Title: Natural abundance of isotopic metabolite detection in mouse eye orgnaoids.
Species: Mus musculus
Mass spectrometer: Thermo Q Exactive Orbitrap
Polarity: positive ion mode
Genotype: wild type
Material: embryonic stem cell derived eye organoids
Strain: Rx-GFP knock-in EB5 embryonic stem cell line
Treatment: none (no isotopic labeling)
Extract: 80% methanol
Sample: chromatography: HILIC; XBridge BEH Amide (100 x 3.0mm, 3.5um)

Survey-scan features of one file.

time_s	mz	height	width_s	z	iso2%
259	118.0835	6.4e4	23	-	-
265	305.1563	2.1e5	40	-	-
266	261.1304	7.3e5	43	1	-
266	277.1042	5.4e5	54	1	7
266	233.0781	4.1e5	55	1	9
266	267.1446	2.5e5	33	-	-
266	283.1217	1.8e5	36	-	-
266	321.1302	1.7e5	59	-	-
266	349.1822	1.1e5	40	-	-
266	164.0816	5.5e4	47	-	-
266	264.9752	4.8e4	17	-	-
266	126.0213	4.5e4	61	-	-
266	234.1430	4.1e4	12	-	-
266	165.0006	2.9e4	12	-	-
268	168.1229	1.1e5	55	-	-
268	165.0449	5.8e4	17	-	-
268	329.0060	5.4e4	29	-	-
268	208.0245	5.0e4	48	-	-
268	308.0631	4.2e4	40	-	-
268	101.0708	4.2e4	38	-	-
268	172.1523	3.9e4	12	-	-
268	348.0380	3.8e4	23	-	-
268	207.0278	3.8e4	23	-	-
268	754.5315	3.2e4	10	-	-
268	200.1931	3.0e4	12	-	-
268	227.0693	2.9e4	12	-	-
272	139.1227	4.3e4	58	-	-
272	147.0761	3.8e4	21	-	-
273	173.0781	6.8e5	46	-	-
273	197.0004	9.9e4	28	-	-
273	214.1406	7.2e4	48	-	-
273	175.0338	3.8e4	50	-	-
275	233.1683	2.9e4	10	-	-
277	132.1306	9.6e4	10	-	-
277	83.0576	6.9e4	40	-	-
277	99.0915	2.9e4	14	-	-
280	189.0519	3.1e5	48	-	-
280	174.0815	4.2e4	29	-	-
282	69.0447	1.8e5	91	-	-
282	99.0551	9.3e4	65	-	-
